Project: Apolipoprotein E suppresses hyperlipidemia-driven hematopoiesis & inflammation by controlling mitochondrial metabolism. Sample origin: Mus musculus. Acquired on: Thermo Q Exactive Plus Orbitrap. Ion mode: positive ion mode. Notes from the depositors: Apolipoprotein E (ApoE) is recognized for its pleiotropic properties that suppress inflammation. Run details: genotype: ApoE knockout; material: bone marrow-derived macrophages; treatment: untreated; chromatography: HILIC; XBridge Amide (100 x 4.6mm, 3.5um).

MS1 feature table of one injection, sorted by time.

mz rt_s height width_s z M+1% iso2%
189.057 279 8.3e4 24 - - -
230.150 279 4.2e4 22 - - -
435.179 279 3.6e4 36 - - -
96.044 279 3.4e4 38 - - -
149.082 279 3.4e4 12 - - -
93.045 279 3.3e4 66 - - -
110.071 281 7.4e4 72 - - -
113.071 281 6.3e4 31 - - -
374.362 281 6.2e4 31 - - -
109.076 281 4.6e4 79 - - -
414.269 281 4.4e4 29 - - -
123.092 285 4.3e4 36 - - -
194.139 285 3.5e4 47 - - -
351.158 286 2.6e5 45 - - -
97.076 286 1.5e5 101 - - -
372.347 286 6.8e4 71 - - -
207.124 286 6.2e4 38 - - -
394.352 286 3.9e4 19 - - -
373.233 286 3.6e4 9 - - -
134.081 286 3.4e4 59 - - -
212.128 286 3.2e4 28 - - -
488.357 286 3.2e4 16 - - -
346.331 288 2.3e5 76 1 26 -
84.057 288 1.2e5 53 - - -
301.175 288 9.9e4 33 - - -
165.113 288 8.3e4 89 - - -
343.222 288 8.1e4 46 - - -
218.175 288 7.9e4 55 - - -
357.238 288 7.1e4 23 - - -
345.201 288 6.8e4 43 - - -
359.253 288 6.0e4 40 - - -
286.248 288 5.9e4 36 - - -
473.264 288 5.4e4 35 - - -
314.170 288 5.2e4 38 - - -
330.336 288 5.1e4 29 - - -
317.206 288 5.0e4 34 - - -
482.020 288 4.6e4 9 - - -
446.236 288 4.3e4 28 - - -
274.274 288 4.1e4 55 - - -
438.378 288 4.1e4 14 - - -
399.250 288 3.5e4 64 - - -
317.243 288 3.3e4 14 - - -
253.112 288 3.3e4 29 - - -
292.175 288 3.2e4 12 - - -
344.315 288 3.1e4 23 - - -
217.129 290 1.6e5 35 - - -
301.186 290 1.2e5 48 - - -
199.180 290 9.9e4 111 - - -
159.076 290 7.6e4 33 - - -
782.567 290 7.3e4 52 - - -
810.597 290 6.7e4 50 1 57 -
133.076 290 4.1e4 62 - - -
233.099 290 3.9e4 23 - - -
393.209 290 3.8e4 33 - - -
148.087 290 3.7e4 60 - - -
314.341 290 3.7e4 10 - - -
724.526 291 7.0e4 38 - - -
349.183 291 6.1e4 21 - - -
786.598 291 4.1e4 41 - - -
415.000 291 2.9e4 12 - - -
108.068 293 2.3e5 115 - - -
365.156 293 8.8e4 23 - - -
409.183 293 6.4e4 26 - - -
230.248 293 4.2e4 21 - - -
100.039 293 3.1e4 48 - - -
497.235 295 4.3e4 21 - - -
238.101 298 4.0e4 26 - - -
120.056 300 1.3e5 115 - - -
267.120 300 8.3e4 76 - - -
453.209 300 6.0e4 23 - - -
794.602 300 5.2e4 62 - - -
181.899 300 4.0e4 22 - - -
127.073 300 3.6e4 19 - - -
135.066 300 3.6e4 43 - - -
96.064 302 8.4e4 100 - - -
752.554 302 4.2e4 33 - - -
81.047 302 3.8e4 48 - - -
86.096 304 2.0e5 115 - - -
197.873 304 5.1e4 26 - - -
245.115 304 4.4e4 52 - - -
79.042 304 3.1e4 47 - - -
84.057 305 9.8e4 10 - - -
768.585 305 5.4e4 57 - - -
310.222 305 3.4e4 62 - - -
98.919 307 6.5e4 50 - - -
761.585 307 5.3e4 43 - - -
783.570 307 4.3e4 43 - - -
750.540 307 3.9e4 38 - - -
374.065 307 3.3e4 21 - - -
181.058 309 4.5e4 33 - - -
208.143 311 6.0e4 33 - - -
86.024 311 3.4e4 52 - - -
234.058 311 2.9e4 19 - - -
79.029 312 4.6e5 113 1 5 -
94.053 312 2.3e5 108 - - -
357.087 312 1.1e5 28 - - -
170.073 312 9.0e4 9 - - -
114.893 312 9.0e4 48 - - -
170.090 312 7.8e4 12 - - -
266.172 312 7.6e4 72 - - -
